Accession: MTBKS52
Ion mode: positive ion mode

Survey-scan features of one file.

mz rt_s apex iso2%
542.543 954 3.7e1 -
541.541 954 3.7e1 -
668.627 954 3.5e1 -
547.492 954 3.5e1 -
677.660 954 2.9e1 -
102.079 954 1.6e1 -
101.502 954 1.4e1 -
522.485 954 7.1e1 -
526.519 954 7.0e1 -
607.578 954 6.0e1 -
631.573 954 4.6e1 -
597.598 954 4.4e1 -
671.608 954 3.3e1 -
511.498 954 3.0e1 -
716.682 954 2.7e1 -
115.960 954 1.4e1 -
581.566 955 6.4e1 -
157.079 955 6.3e1 -
658.609 955 5.3e1 -
485.333 955 5.3e1 -
688.663 955 4.7e1 -
494.465 955 4.6e1 -
670.615 955 3.8e1 -
659.622 955 3.7e1 -
664.657 955 6.4e1 -
579.551 955 6.0e1 -
676.651 955 5.9e1 -
666.675 955 5.6e1 -
649.630 955 4.7e1 -
521.465 955 3.1e1 -
725.634 955 1.8e1 -
540.535 956 7.6e1 -
610.611 956 7.1e1 -
534.486 956 6.8e1 -
652.650 956 5.6e1 -
539.530 956 5.2e1 -
141.978 956 4.4e1 -
537.516 956 4.1e1 -
145.952 956 2.5e1 -
744.717 956 2.5e1 -
567.551 956 6.2e1 -
570.570 956 3.9e1 -
645.608 956 3.2e1 -
492.450 956 3.0e1 -
726.658 956 1.7e1 -
588.537 957 7.7e1 -
522.492 957 7.5e1 -
650.634 957 7.3e1 -
572.502 957 4.5e1 -
482.454 957 4.2e1 -
716.661 957 2.4e1 -
243.888 957 1.7e1 -
565.532 957 7.0e1 -
644.587 957 6.2e1 -
498.483 957 5.0e1 -
558.494 957 4.4e1 -
663.427 957 1.4e1 -
588.526 958 7.3e1 -
383.292 958 5.5e1 -
577.537 958 5.1e1 -
617.560 958 4.7e1 -
623.610 958 4.6e1 -
535.493 958 3.2e1 -
541.545 958 3.0e1 -
596.592 958 8.3e1 -
652.638 958 5.5e1 -
603.548 958 4.9e1 -
714.675 958 2.9e1 -
523.485 958 2.8e1 -
607.577 959 6.2e1 -
508.474 959 5.7e1 -
628.568 959 5.3e1 -
441.311 959 4.8e1 -
688.653 959 4.6e1 -
684.614 959 3.5e1 -
397.288 959 3.3e1 -
679.677 959 3.0e1 -
500.505 959 2.5e1 -
436.353 959 2.1e1 -
557.463 959 1.6e1 -
510.488 959 7.3e1 -
526.514 959 6.9e1 -
644.596 959 6.9e1 -
586.526 959 5.0e1 -
494.457 959 4.3e1 -
611.603 959 4.1e1 -
528.534 959 3.5e1 -
186.977 959 2.6e1 -
495.466 959 2.4e1 -
129.988 959 1.9e1 -
543.551 959 1.7e1 -
593.564 960 7.0e1 -
569.561 960 5.3e1 -
605.573 960 4.7e1 -
430.901 960 3.8e1 -
659.608 960 2.6e1 -
666.659 960 5.8e1 -
553.533 960 5.4e1 -
614.561 960 5.4e1 -
670.624 960 4.4e1 -
103.954 960 3.1e1 -
112.516 960 2.5e1 -
607.583 961 5.9e1 -
537.505 961 4.3e1 -
700.667 961 3.4e1 -
557.546 961 2.8e1 -
509.471 961 2.7e1 -
637.623 961 5.2e1 -
603.543 961 4.8e1 -
506.460 961 4.5e1 -
629.561 961 3.5e1 -
691.673 961 3.0e1 -
526.523 962 6.1e1 -
546.492 962 6.0e1 -
551.519 962 5.6e1 -
647.613 962 4.1e1 -
561.498 962 3.5e1 -
265.957 962 2.9e1 -
740.687 962 2.7e1 -
533.474 962 2.5e1 -
499.492 962 2.1e1 -
143.067 962 1.8e1 -
478.429 962 1.6e1 -
456.451 962 1.5e1 -
105.955 962 1.4e1 -
658.608 962 5.5e1 -
666.374 962 3.8e1 -
663.642 962 3.7e1 -
720.708 962 3.3e1 -
728.692 962 2.9e1 -
599.503 962 2.7e1 -
681.333 962 2.6e1 -
486.499 962 2.0e1 -
723.656 962 1.5e1 -
332.283 963 7.6e1 -
662.629 963 7.5e1 -
367.276 963 6.9e1 -
664.652 963 6.0e1 -
678.661 963 5.8e1 -
614.538 963 5.6e1 -
674.632 963 5.6e1 -
682.621 963 2.9e1 -
573.505 963 2.8e1 -
679.689 963 2.7e1 -
732.711 963 2.6e1 -
630.581 963 7.7e1 -
588.534 963 7.5e1 -
658.618 963 5.5e1 -
652.651 963 5.5e1 -
553.540 963 4.9e1 -
575.523 963 3.9e1 -
146.978 963 3.6e1 -
407.315 963 3.5e1 -
570.481 963 2.5e1 -
642.577 964 5.9e1 -
591.547 964 5.4e1 -
511.483 964 3.6e1 -
521.476 964 2.6e1 -
717.684 964 2.3e1 -
565.540 964 6.4e1 -
676.645 964 5.8e1 -
597.599 964 4.2e1 -
643.565 964 3.5e1 -
513.505 964 3.4e1 -
754.715 964 1.8e1 -
602.549 965 8.4e1 -
674.640 965 5.9e1 -
595.580 965 5.4e1 -
684.614 965 3.6e1 -
541.538 965 3.5e1 -
362.914 965 2.4e1 -
457.317 965 1.5e1 -
648.630 966 8.7e1 -
596.586 966 7.6e1 -
616.561 966 7.5e1 -
609.595 966 5.2e1 -
615.549 966 4.0e1 -
598.518 966 3.9e1 -
689.660 966 2.9e1 -
500.499 966 2.4e1 -
355.282 966 1.5e1 -
536.500 966 7.9e1 -
638.629 966 6.7e1 -
581.563 966 6.6e1 -
617.574 966 5.4e1 -
614.558 966 5.0e1 -
549.503 966 4.6e1 -
556.563 966 4.2e1 -
110.014 966 1.7e1 -
223.981 966 1.6e1 -
555.561 967 4.5e1 -
383.293 967 2.7e1 -
397.282 967 2.6e1 -
483.458 967 1.4e1 -
628.562 967 5.5e1 -
633.597 967 5.5e1 -
586.520 967 4.4e1 -
700.648 967 3.6e1 -
497.477 967 2.4e1 -
113.010 967 1.8e1 -
